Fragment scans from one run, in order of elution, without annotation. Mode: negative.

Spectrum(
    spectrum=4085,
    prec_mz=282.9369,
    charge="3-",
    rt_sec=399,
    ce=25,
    peakList=[
    (101.3859, 11),
    (146.9605, 100),
    (146.9819, 17),
    (152.9787, 25),
    (174.6745, 12),
    (174.9562, 16),
    (179.2333, 11),
    (214.2559, 33),
    (214.9492, 23),
    (301.9436, 16),
    (434.8114, 10)
]
)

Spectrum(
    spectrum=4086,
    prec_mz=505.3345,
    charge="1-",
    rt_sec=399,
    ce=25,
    peakList=[
    (164.9271, 8),
    (174.9554, 4),
    (214.1589, 6),
    (216.9438, 3),
    (221.0874, 4),
    (284.9347, 3),
    (418.2397, 2),
    (457.2809, 3),
    (459.3289, 100)
]
)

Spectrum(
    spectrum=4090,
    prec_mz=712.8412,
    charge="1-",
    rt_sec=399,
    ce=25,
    peakList=[
    (112.9854, 23),
    (144.9291, 13),
    (174.9561, 14),
    (295.8400, 16),
    (304.9145, 100),
    (325.0566, 14),
    (333.8903, 14),
    (372.9062, 25)
]
)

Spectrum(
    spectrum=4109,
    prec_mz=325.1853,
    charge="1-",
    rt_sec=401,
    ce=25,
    peakList=[
    (109.9046, 4),
    (126.9052, 5),
    (130.9812, 4),
    (137.1650, 5),
    (146.9613, 6),
    (174.9576, 5),
    (189.0084, 35),
    (214.1189, 13),
    (263.2090, 5),
    (279.8580, 6),
    (319.7986, 5),
    (325.1842, 100)
]
)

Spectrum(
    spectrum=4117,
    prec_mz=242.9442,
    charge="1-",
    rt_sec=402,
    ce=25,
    peakList=[
    (146.9608, 26),
    (174.9559, 100)
]
)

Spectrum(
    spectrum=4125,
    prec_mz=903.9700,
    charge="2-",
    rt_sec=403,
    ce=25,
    peakList=[
    (172.2206, 46),
    (214.4763, 56),
    (214.4966, 100),
    (225.3187, 48),
    (250.1724, 55),
    (290.0913, 81),
    (402.9974, 39),
    (516.0231, 46),
    (778.6295, 51),
    (890.9008, 54),
    (903.9592, 85),
    (1156.4968, 48)
]
)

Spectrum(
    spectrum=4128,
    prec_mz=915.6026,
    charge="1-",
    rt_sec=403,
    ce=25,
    peakList=[
    (112.9849, 37),
    (268.2628, 17),
    (277.1828, 67),
    (313.1664, 17),
    (334.9652, 19),
    (389.2341, 48),
    (479.2663, 33),
    (607.4074, 48),
    (697.4345, 38),
    (915.6075, 100)
]
)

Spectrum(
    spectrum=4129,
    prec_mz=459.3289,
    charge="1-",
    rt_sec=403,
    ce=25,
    peakList=[
    (88.1054, 2),
    (98.0617, 2),
    (217.0003, 3),
    (249.0010, 2),
    (254.9192, 3),
    (459.3292, 100)
]
)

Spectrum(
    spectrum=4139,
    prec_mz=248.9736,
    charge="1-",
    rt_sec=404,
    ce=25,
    peakList=[
    (112.9849, 100),
    (180.9121, 9),
    (180.9237, 4),
    (180.9733, 3),
    (248.9740, 79)
]
)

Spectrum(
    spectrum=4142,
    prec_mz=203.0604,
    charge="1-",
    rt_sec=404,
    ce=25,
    peakList=[
    (114.9378, 7),
    (118.9657, 10),
    (156.9989, 4),
    (158.9976, 4),
    (161.0129, 100),
    (184.9512, 2),
    (203.0602, 22)
]
)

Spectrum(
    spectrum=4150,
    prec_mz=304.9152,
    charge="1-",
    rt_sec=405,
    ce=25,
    peakList=[
    (146.9608, 18),
    (174.9559, 100),
    (304.9152, 4)
]
)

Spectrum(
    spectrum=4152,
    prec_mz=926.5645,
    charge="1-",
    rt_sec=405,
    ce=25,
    peakList=[
    (87.9284, 22),
    (95.8778, 21),
    (112.9853, 24),
    (125.0964, 34),
    (137.8980, 21),
    (171.1024, 100),
    (187.0995, 29),
    (239.2502, 24),
    (886.1984, 24)
]
)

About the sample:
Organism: Homo sapiens
Mass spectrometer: ABI Sciex 6600 TripleTOF
Preparation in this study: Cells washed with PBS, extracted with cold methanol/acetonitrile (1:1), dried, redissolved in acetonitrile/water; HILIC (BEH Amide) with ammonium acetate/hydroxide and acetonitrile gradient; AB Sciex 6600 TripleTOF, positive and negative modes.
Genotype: circLARP2 knockout
Material: Cultured cells
Strain: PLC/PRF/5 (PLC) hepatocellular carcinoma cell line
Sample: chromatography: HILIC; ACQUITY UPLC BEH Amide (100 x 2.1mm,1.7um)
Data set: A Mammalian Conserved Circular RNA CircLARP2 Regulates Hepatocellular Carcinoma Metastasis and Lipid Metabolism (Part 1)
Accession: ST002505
